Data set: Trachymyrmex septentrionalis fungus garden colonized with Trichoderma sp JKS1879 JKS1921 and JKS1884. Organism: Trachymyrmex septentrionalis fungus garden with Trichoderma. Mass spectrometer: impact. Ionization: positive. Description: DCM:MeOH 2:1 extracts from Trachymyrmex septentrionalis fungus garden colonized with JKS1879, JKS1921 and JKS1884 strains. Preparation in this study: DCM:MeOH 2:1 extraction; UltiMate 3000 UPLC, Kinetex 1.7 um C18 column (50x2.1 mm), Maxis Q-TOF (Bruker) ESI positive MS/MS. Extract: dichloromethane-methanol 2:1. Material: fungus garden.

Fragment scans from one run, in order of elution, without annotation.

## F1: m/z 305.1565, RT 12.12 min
98.0588 : 2, 212.2346 : 3, 231.0803 : 2, 303.1338 : 6, 305.1568 : 100

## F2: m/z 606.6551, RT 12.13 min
267.2692 : 4, 270.3111 : 2, 284.3353 : 2, 285.3433 : 1, 296.3317 : 12, 297.3365 : 1, 323.3313 : 6, 324.3372 : 1, 326.3910 : 1, 338.3765 : 1, 340.3939 : 1, 352.3926 : 12, 353.3925 : 2, 354.3740 : 1, 590.6580 : 5, 591.6458 : 3, 604.6531 : 5, 606.6537 : 100

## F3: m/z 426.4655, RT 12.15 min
172.2071 : 6, 254.2849 : 13, 272.2958 : 68, 273.2957 : 13, 300.3258 : 16, 338.3787 : 35, 339.3802 : 12, 356.3867 : 30, 357.3873 : 9, 424.4872 : 100

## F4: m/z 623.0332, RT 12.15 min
287.9477 : 6, 289.9439 : 7, 331.9500 : 12, 333.9470 : 5, 351.9637 : 12, 393.9710 : 18, 395.9628 : 6, 413.9743 : 13, 415.9684 : 16, 455.9864 : 14, 457.9828 : 6, 475.9947 : 20, 477.9879 : 36, 540.0056 : 79, 541.0078 : 9, 558.0166 : 33, 620.7044 : 57, 623.0303 : 100

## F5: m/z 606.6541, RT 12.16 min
97.1099 : 2, 109.1069 : 2, 267.2697 : 7, 296.3289 : 8, 298.3087 : 2, 300.3199 : 2, 311.3512 : 2, 323.3297 : 4, 328.3473 : 2, 338.3747 : 2, 352.3865 : 7, 353.3999 : 2, 370.3630 : 2, 588.6441 : 2, 590.6530 : 3, 591.6549 : 2, 604.6683 : 7, 606.6517 : 100

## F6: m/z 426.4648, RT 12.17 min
272.2962 : 27, 273.3082 : 5, 300.3254 : 6, 338.3761 : 25, 339.3874 : 5, 356.3871 : 21, 424.4851 : 100, 426.4620 : 6

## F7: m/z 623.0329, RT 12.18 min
125.9961 : 6, 289.9423 : 6, 331.9528 : 15, 351.9590 : 9, 353.9514 : 8, 393.9703 : 19, 395.9621 : 6, 413.9746 : 15, 415.9716 : 13, 455.9893 : 19, 457.9820 : 10, 475.9925 : 25, 477.9912 : 38, 540.0061 : 92, 541.0076 : 16, 558.0156 : 27, 620.7050 : 46, 623.0319 : 100

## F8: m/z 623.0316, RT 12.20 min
287.9509 : 6, 290.9264 : 7, 331.9503 : 13, 349.9633 : 7, 351.9583 : 11, 393.9690 : 19, 413.9746 : 13, 415.9716 : 14, 455.9857 : 15, 457.9848 : 8, 475.9898 : 23, 477.9887 : 38, 478.9901 : 6, 540.0038 : 100, 541.0059 : 12, 558.0143 : 35, 620.7092 : 24, 623.0326 : 80

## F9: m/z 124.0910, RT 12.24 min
107.0742 : 4, 108.0758 : 2, 109.0881 : 2, 118.0732 : 2, 121.0878 : 2, 122.0981 : 12, 124.0898 : 100

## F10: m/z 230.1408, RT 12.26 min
107.0661 : 19, 124.0900 : 19, 125.0736 : 2, 131.0627 : 2, 148.0900 : 46, 149.0839 : 28, 150.0828 : 3, 172.0860 : 6, 173.0869 : 3, 189.1155 : 24, 190.1087 : 7, 213.1184 : 3, 230.1407 : 100

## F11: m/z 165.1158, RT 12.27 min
107.0654 : 72, 108.0663 : 7, 109.0831 : 8, 122.0791 : 11, 123.0841 : 9, 123.0986 : 13, 124.0915 : 100, 125.0861 : 10, 126.0851 : 6, 127.0590 : 5, 135.0972 : 6, 136.0767 : 7, 148.0699 : 7, 148.0899 : 22, 150.0674 : 5, 150.1300 : 6, 163.0981 : 27, 165.1161 : 12

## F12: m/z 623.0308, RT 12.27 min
289.9429 : 10, 329.9547 : 7, 331.9552 : 15, 351.9598 : 9, 373.9643 : 6, 393.9692 : 30, 413.9787 : 13, 415.9705 : 12, 455.9877 : 24, 457.9887 : 6, 475.9891 : 22, 477.9886 : 41, 478.9895 : 7, 540.0057 : 100, 541.0079 : 9, 558.0145 : 33, 620.7057 : 8, 623.0330 : 100

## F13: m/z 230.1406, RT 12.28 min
107.0649 : 21, 124.0914 : 33, 125.0964 : 3, 131.0666 : 2, 147.0910 : 1, 148.0897 : 35, 149.0815 : 14, 150.0867 : 3, 172.0901 : 5, 189.1128 : 21, 190.1135 : 3, 230.1403 : 100

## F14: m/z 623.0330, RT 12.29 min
289.9432 : 10, 291.9380 : 5, 331.9505 : 9, 351.9607 : 11, 353.9545 : 8, 393.9711 : 21, 413.9743 : 13, 415.9742 : 16, 455.9843 : 20, 457.9796 : 6, 475.9925 : 24, 477.9874 : 38, 478.9905 : 8, 540.0059 : 97, 541.0074 : 12, 558.0172 : 31, 559.0191 : 5, 623.0333 : 100

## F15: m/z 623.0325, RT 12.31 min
287.9462 : 7, 289.9434 : 10, 290.9262 : 6, 331.9547 : 15, 333.9470 : 7, 351.9597 : 11, 353.9545 : 6, 393.9675 : 20, 413.9762 : 17, 415.9728 : 14, 455.9861 : 20, 457.9829 : 6, 475.9937 : 20, 477.9877 : 45, 540.0055 : 100, 541.0065 : 9, 558.0139 : 34, 623.0310 : 100

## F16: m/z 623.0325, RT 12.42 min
289.9426 : 6, 290.9292 : 4, 291.9368 : 4, 331.9537 : 12, 351.9594 : 10, 353.9555 : 4, 373.9624 : 4, 393.9703 : 22, 413.9764 : 12, 415.9718 : 12, 455.9870 : 20, 457.9802 : 5, 475.9930 : 21, 477.9894 : 41, 540.0071 : 97, 541.0078 : 10, 558.0169 : 33, 623.0320 : 100

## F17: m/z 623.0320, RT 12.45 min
287.9468 : 4, 289.9436 : 6, 290.9266 : 5, 331.9531 : 10, 351.9588 : 8, 353.9557 : 5, 393.9708 : 21, 413.9770 : 15, 415.9720 : 12, 455.9876 : 18, 457.9826 : 7, 475.9953 : 21, 477.9889 : 41, 478.9851 : 5, 540.0062 : 100, 541.0081 : 12, 558.0165 : 34, 623.0322 : 99

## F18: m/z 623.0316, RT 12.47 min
287.9473 : 5, 289.9438 : 6, 291.9384 : 4, 331.9530 : 10, 333.9479 : 5, 351.9583 : 8, 353.9549 : 5, 393.9697 : 18, 413.9744 : 13, 415.9724 : 13, 455.9866 : 17, 457.9817 : 7, 475.9931 : 20, 477.9885 : 36, 540.0054 : 100, 541.0093 : 12, 558.0159 : 33, 623.0322 : 99

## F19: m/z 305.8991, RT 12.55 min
107.0929 : 6, 117.9664 : 6, 136.9501 : 5, 149.9874 : 7, 159.9042 : 5, 190.8754 : 8, 198.8976 : 8, 202.8742 : 6, 208.8786 : 8, 214.8664 : 5, 215.9023 : 8, 224.9022 : 14, 225.9049 : 12, 226.8949 : 100, 246.8604 : 6, 253.9071 : 9, 254.8880 : 11, 304.3160 : 5

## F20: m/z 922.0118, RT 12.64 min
202.8902 : 3, 245.0248 : 3, 264.8789 : 4, 284.9215 : 7, 292.9382 : 3, 296.9142 : 5, 321.9405 : 5, 378.2307 : 4, 621.9688 : 3, 622.0300 : 18, 677.9825 : 3, 682.9221 : 4, 683.8314 : 3, 705.9877 : 6, 789.9679 : 4, 815.7211 : 4, 918.3554 : 4, 922.0091 : 100

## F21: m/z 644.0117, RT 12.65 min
163.0112 : 7, 230.8886 : 7, 232.9328 : 8, 248.8961 : 8, 250.9405 : 15, 360.2810 : 6, 373.9613 : 7, 468.4295 : 6, 500.7550 : 6, 542.6389 : 7, 582.0082 : 9, 583.5295 : 6, 602.0201 : 40, 603.0395 : 7, 622.0295 : 26, 623.0246 : 6, 639.9709 : 7, 644.0081 : 100

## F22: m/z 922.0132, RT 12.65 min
109.0340 : 4, 140.0703 : 3, 214.9178 : 3, 301.1371 : 3, 332.9505 : 3, 485.1425 : 3, 547.3064 : 4, 602.0179 : 3, 621.9855 : 4, 622.0322 : 11, 623.0255 : 7, 711.9573 : 3, 716.5320 : 3, 729.0092 : 3, 747.0180 : 3, 772.1898 : 4, 824.8652 : 3, 922.0186 : 100

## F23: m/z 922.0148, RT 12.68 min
190.9546 : 4, 250.9409 : 3, 266.9066 : 3, 267.9136 : 3, 332.9070 : 3, 562.0214 : 3, 622.0317 : 10, 623.0365 : 5, 629.8354 : 4, 677.9520 : 3, 678.9865 : 3, 692.9929 : 3, 705.9933 : 4, 724.6287 : 3, 742.2460 : 3, 789.9799 : 3, 790.9865 : 3, 922.0168 : 100

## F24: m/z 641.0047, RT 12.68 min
136.0092 : 9, 206.0005 : 7, 295.9023 : 7, 304.0358 : 8, 478.6954 : 7, 515.2433 : 8, 522.3497 : 7, 538.0095 : 10, 538.9161 : 8, 539.6722 : 12, 548.8171 : 8, 602.0209 : 100, 603.0198 : 15, 620.3854 : 7, 622.0303 : 25, 623.0344 : 7, 637.3547 : 7, 641.0031 : 7

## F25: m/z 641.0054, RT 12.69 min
168.0085 : 8, 250.8991 : 7, 251.9412 : 7, 350.9137 : 7, 354.9006 : 6, 427.2629 : 7, 476.8147 : 6, 514.7394 : 8, 518.0142 : 13, 520.0269 : 8, 562.0132 : 7, 578.7304 : 7, 590.7176 : 6, 602.0246 : 100, 603.0163 : 20, 621.5407 : 7, 622.0350 : 13, 640.9994 : 18

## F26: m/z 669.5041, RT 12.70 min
477.9978 : 4, 539.9980 : 9, 602.0189 : 12, 622.0274 : 100, 623.0389 : 16

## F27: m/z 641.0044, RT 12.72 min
250.1783 : 5, 310.9922 : 4, 455.9877 : 5, 540.0065 : 4, 561.9968 : 4, 582.0211 : 4, 602.0226 : 100, 603.0231 : 15, 622.0344 : 9, 623.0449 : 5, 637.9651 : 5, 641.0007 : 15

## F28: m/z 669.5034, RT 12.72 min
539.9998 : 12, 602.0319 : 27, 603.0306 : 5, 622.0299 : 100, 623.0309 : 22, 648.9673 : 4

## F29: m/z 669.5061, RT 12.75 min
540.0086 : 7, 602.0261 : 21, 622.0295 : 100, 623.0342 : 13

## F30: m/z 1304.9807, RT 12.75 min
281.9003 : 6, 501.6551 : 7, 622.0350 : 49, 623.0253 : 12, 683.9451 : 22, 685.9205 : 14, 685.9636 : 18, 701.9625 : 97, 702.8878 : 10, 702.9648 : 24, 703.9561 : 100, 704.9601 : 9, 711.9494 : 16, 724.9925 : 7, 945.4496 : 6, 969.1417 : 9, 1033.9764 : 7, 1304.9688 : 32

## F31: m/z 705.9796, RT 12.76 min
134.9694 : 9, 303.3551 : 6, 418.7915 : 6, 502.4938 : 8, 507.7175 : 7, 539.9963 : 10, 592.5687 : 6, 602.0132 : 30, 603.0267 : 7, 619.3605 : 8, 622.0245 : 13, 622.0469 : 17, 631.7253 : 7, 644.0082 : 100, 645.0181 : 19, 657.9893 : 9, 685.9854 : 15, 705.9844 : 41

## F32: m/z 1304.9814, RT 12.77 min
284.9289 : 7, 622.0272 : 53, 623.0378 : 7, 683.9539 : 21, 685.9644 : 11, 686.9677 : 8, 701.9615 : 100, 702.9618 : 18, 703.9623 : 53, 705.9804 : 11, 711.9418 : 11, 713.9517 : 8, 789.6541 : 11, 816.5497 : 6, 882.1991 : 7, 936.1469 : 7, 965.3663 : 6, 1304.9755 : 24

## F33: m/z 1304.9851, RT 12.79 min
266.9135 : 7, 278.8977 : 5, 555.9337 : 5, 622.0220 : 36, 633.3350 : 5, 683.9587 : 13, 685.9295 : 10, 701.4556 : 6, 701.9650 : 100, 702.9568 : 8, 703.9587 : 42, 705.9822 : 7, 713.9569 : 4, 916.0753 : 5, 949.9617 : 5, 1036.9301 : 5, 1151.9154 : 4, 1304.9718 : 17

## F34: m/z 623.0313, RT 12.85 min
287.9466 : 5, 289.9433 : 7, 291.9395 : 5, 331.9542 : 12, 351.9594 : 8, 353.9562 : 5, 393.9711 : 25, 413.9765 : 16, 415.9720 : 14, 455.9866 : 19, 457.9845 : 6, 475.9936 : 23, 477.9894 : 41, 478.9873 : 5, 540.0070 : 100, 541.0098 : 11, 558.0169 : 34, 623.0333 : 91

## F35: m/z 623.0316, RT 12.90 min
269.9389 : 4, 289.9434 : 7, 331.9526 : 12, 351.9612 : 10, 353.9535 : 5, 393.9693 : 22, 395.9659 : 4, 413.9758 : 15, 415.9720 : 13, 455.9860 : 22, 457.9819 : 7, 475.9925 : 23, 477.9890 : 40, 478.9876 : 5, 540.0047 : 100, 541.0063 : 11, 558.0151 : 32, 623.0308 : 94

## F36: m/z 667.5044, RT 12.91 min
455.9871 : 5, 476.0034 : 4, 540.0070 : 17, 558.0005 : 6, 602.0224 : 17, 622.0277 : 100, 623.0297 : 22, 624.0234 : 9

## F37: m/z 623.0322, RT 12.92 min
289.9431 : 6, 290.9281 : 5, 331.9539 : 12, 351.9585 : 8, 353.9550 : 6, 393.9710 : 20, 395.9668 : 5, 413.9756 : 16, 415.9724 : 14, 455.9872 : 20, 457.9834 : 6, 475.9932 : 24, 477.9884 : 41, 478.9868 : 5, 540.0056 : 100, 541.0078 : 11, 558.0172 : 34, 623.0323 : 94

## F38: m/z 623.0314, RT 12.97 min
269.9374 : 5, 289.9448 : 6, 329.9597 : 5, 331.9548 : 13, 351.9593 : 10, 353.9562 : 5, 393.9706 : 22, 395.9658 : 5, 413.9767 : 15, 415.9722 : 15, 455.9867 : 21, 457.9832 : 7, 475.9938 : 24, 477.9886 : 39, 540.0061 : 100, 541.0079 : 13, 558.0176 : 34, 623.0326 : 99

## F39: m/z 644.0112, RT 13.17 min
186.9670 : 11, 193.0014 : 7, 246.9170 : 7, 310.9846 : 7, 478.0859 : 6, 513.8069 : 6, 522.0123 : 8, 562.0055 : 11, 562.9917 : 7, 582.0086 : 24, 584.0291 : 10, 602.0234 : 49, 602.0870 : 10, 603.0190 : 20, 622.0150 : 7, 637.9842 : 6, 639.9843 : 10, 644.0097 : 100

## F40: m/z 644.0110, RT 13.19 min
173.9418 : 5, 275.9216 : 5, 324.8690 : 5, 373.9596 : 8, 414.9598 : 8, 459.9688 : 6, 495.2230 : 6, 498.9243 : 6, 518.0206 : 9, 542.0095 : 6, 562.0032 : 7, 582.0115 : 17, 583.0147 : 6, 599.9707 : 8, 602.0212 : 77, 603.0299 : 14, 639.9668 : 6, 644.0104 : 100

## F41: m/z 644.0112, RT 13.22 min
156.9971 : 5, 330.9337 : 6, 332.9348 : 6, 351.9569 : 7, 373.9637 : 6, 374.9632 : 5, 393.9438 : 7, 488.0323 : 6, 518.0029 : 15, 539.9951 : 7, 540.0522 : 7, 551.9631 : 6, 582.0332 : 7, 602.0222 : 64, 603.0255 : 13, 603.9547 : 6, 627.9272 : 6, 644.0126 : 100

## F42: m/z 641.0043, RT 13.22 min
422.8645 : 5, 455.9776 : 5, 504.7210 : 4, 518.0168 : 5, 538.0057 : 5, 539.9952 : 6, 548.0492 : 4, 560.7919 : 5, 582.0098 : 9, 601.9512 : 9, 602.0225 : 100, 603.0143 : 14, 604.0204 : 5

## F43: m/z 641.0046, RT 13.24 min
518.0093 : 6, 539.9973 : 8, 582.0082 : 7, 602.0221 : 100, 602.9948 : 7, 603.0551 : 11, 604.0393 : 5, 637.9734 : 4, 641.0038 : 17

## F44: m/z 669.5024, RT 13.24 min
540.0018 : 6, 558.0185 : 5, 602.0401 : 15, 622.0339 : 100, 623.0322 : 13, 624.0416 : 4, 640.9939 : 4

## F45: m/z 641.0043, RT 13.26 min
383.8073 : 4, 415.9778 : 4, 517.9907 : 5, 539.0770 : 6, 582.0250 : 7, 602.0226 : 100, 603.0262 : 11, 604.0220 : 7, 622.0207 : 8, 641.0014 : 6

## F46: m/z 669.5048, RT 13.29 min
476.9100 : 4, 602.0253 : 14, 621.9565 : 7, 622.0273 : 100, 623.0298 : 16, 624.0384 : 5, 641.5016 : 5

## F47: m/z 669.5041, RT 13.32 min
290.0023 : 4, 356.0099 : 4, 393.9690 : 9, 433.9752 : 4, 539.9976 : 7, 602.0200 : 14, 622.0276 : 100, 623.0356 : 14

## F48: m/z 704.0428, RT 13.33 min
168.0081 : 5, 322.9822 : 5, 452.9001 : 4, 517.9907 : 9, 582.0184 : 10, 602.0290 : 46, 602.0860 : 4, 612.2599 : 5, 625.0241 : 5, 644.0106 : 100, 645.0009 : 7, 645.9963 : 5, 665.9709 : 6, 685.9680 : 8

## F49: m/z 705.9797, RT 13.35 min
327.9746 : 7, 368.0364 : 8, 455.9851 : 6, 474.8025 : 6, 489.0092 : 6, 538.0150 : 8, 540.0051 : 7, 582.0165 : 19, 601.9720 : 6, 602.0240 : 46, 602.9756 : 8, 622.0416 : 15, 643.9092 : 6, 644.0129 : 100, 645.0139 : 14, 685.9846 : 7, 690.0104 : 7, 705.9800 : 85

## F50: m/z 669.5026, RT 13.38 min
210.9286 : 5, 331.9490 : 7, 349.9550 : 4, 413.9796 : 5, 476.0035 : 6, 519.9573 : 5, 540.0095 : 15, 545.0416 : 5, 602.0212 : 15, 603.0292 : 4, 622.0291 : 100, 623.0311 : 17, 639.9846 : 4

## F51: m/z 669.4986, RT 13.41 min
125.9991 : 6, 250.9719 : 5, 254.9176 : 5, 349.0902 : 6, 415.9746 : 14, 455.9979 : 6, 456.9862 : 5, 477.9776 : 4, 502.8202 : 5, 513.8943 : 5, 540.0040 : 8, 541.0106 : 6, 558.0115 : 9, 559.0347 : 4, 602.0222 : 28, 622.0266 : 100, 623.0341 : 15, 624.0366 : 8

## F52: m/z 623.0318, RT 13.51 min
287.9460 : 5, 289.9418 : 7, 291.9413 : 5, 331.9537 : 12, 351.9597 : 8, 393.9696 : 22, 413.9766 : 15, 415.9712 : 14, 455.9875 : 21, 457.9842 : 7, 475.9939 : 24, 477.9894 : 40, 478.9883 : 5, 540.0063 : 100, 541.0103 : 12, 558.0171 : 35, 559.0211 : 4, 623.0327 : 96

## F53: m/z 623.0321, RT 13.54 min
287.9466 : 4, 289.9420 : 7, 331.9539 : 11, 333.9473 : 5, 351.9598 : 9, 373.9608 : 5, 393.9694 : 24, 413.9765 : 15, 415.9721 : 14, 455.9868 : 19, 457.9818 : 6, 475.9930 : 23, 477.9881 : 41, 478.9896 : 4, 540.0054 : 100, 541.0082 : 11, 558.0162 : 34, 623.0316 : 95

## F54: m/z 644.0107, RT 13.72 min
136.9963 : 5, 145.9961 : 5, 266.9271 : 8, 320.9576 : 5, 351.0715 : 5, 386.8422 : 6, 393.9668 : 8, 478.0011 : 5, 518.0013 : 7, 562.0121 : 10, 582.0134 : 9, 602.0215 : 69, 603.0121 : 7, 604.0016 : 6, 637.9720 : 7, 638.0240 : 7, 638.9819 : 5, 644.0108 : 100

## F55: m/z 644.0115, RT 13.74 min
125.9907 : 8, 224.9339 : 6, 286.9737 : 7, 307.9514 : 6, 308.9913 : 6, 371.9606 : 6, 373.9577 : 6, 393.9719 : 6, 501.9899 : 6, 542.0361 : 7, 579.9393 : 6, 582.0220 : 14, 602.0269 : 88, 603.0211 : 9, 604.0403 : 6, 637.8967 : 6, 637.9858 : 12, 644.0138 : 100

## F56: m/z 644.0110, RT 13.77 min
105.9912 : 7, 137.9978 : 6, 254.9114 : 6, 268.9342 : 7, 373.9569 : 6, 377.9431 : 7, 426.8605 : 6, 432.9564 : 6, 456.0007 : 9, 539.9998 : 13, 541.9866 : 10, 562.0076 : 8, 583.0056 : 7, 602.0241 : 54, 602.1337 : 6, 603.0273 : 12, 617.9726 : 8, 644.0089 : 100

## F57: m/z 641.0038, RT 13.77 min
300.9788 : 4, 370.8842 : 4, 373.9460 : 4, 393.9948 : 5, 421.0879 : 4, 455.9742 : 4, 518.0028 : 9, 538.0126 : 12, 562.0134 : 5, 582.0208 : 9, 602.0218 : 100, 603.0049 : 9, 603.0513 : 7, 604.0148 : 4, 640.9974 : 24

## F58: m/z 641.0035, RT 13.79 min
228.9472 : 5, 309.9589 : 4, 393.9622 : 5, 415.1443 : 4, 455.9786 : 7, 500.3297 : 5, 517.9948 : 5, 540.0218 : 5, 602.0217 : 100, 603.0332 : 7, 618.0001 : 4, 622.0472 : 5, 630.9935 : 7, 641.0041 : 19

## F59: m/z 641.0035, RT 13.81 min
539.9974 : 5, 582.0190 : 9, 602.0189 : 100, 603.0255 : 8, 641.0103 : 10

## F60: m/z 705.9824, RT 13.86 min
102.9739 : 5, 183.0321 : 4, 328.9428 : 5, 463.1047 : 5, 475.9933 : 4, 518.0011 : 5, 519.0077 : 4, 601.9647 : 6, 602.0189 : 35, 603.0162 : 5, 644.0087 : 100, 645.0099 : 15, 685.9881 : 5, 705.9820 : 35

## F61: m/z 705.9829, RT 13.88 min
330.0107 : 5, 455.9837 : 5, 518.0062 : 8, 519.0211 : 6, 539.9854 : 6, 582.0160 : 18, 591.9906 : 5, 602.0233 : 39, 603.0237 : 7, 622.0238 : 7, 643.9486 : 7, 644.0145 : 100, 645.0172 : 20, 645.9970 : 5, 657.9858 : 10, 665.9598 : 5, 686.9517 : 5, 705.9871 : 54

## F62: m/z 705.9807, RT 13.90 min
174.0548 : 6, 186.0099 : 7, 279.9725 : 6, 407.0243 : 6, 455.9720 : 7, 516.9181 : 6, 519.9977 : 6, 582.0162 : 9, 583.0118 : 5, 597.9460 : 6, 602.0218 : 51, 603.0197 : 14, 617.9482 : 8, 643.9388 : 8, 644.0128 : 100, 645.0027 : 14, 685.9687 : 22, 705.9810 : 48

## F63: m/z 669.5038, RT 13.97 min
288.1123 : 4, 299.0198 : 4, 309.9872 : 5, 331.2161 : 5, 331.9415 : 4, 413.9761 : 4, 415.9791 : 8, 433.9944 : 8, 455.9850 : 5, 540.0082 : 9, 541.0007 : 5, 569.7188 : 4, 602.0255 : 16, 621.9510 : 5, 622.0306 : 100, 623.0309 : 17
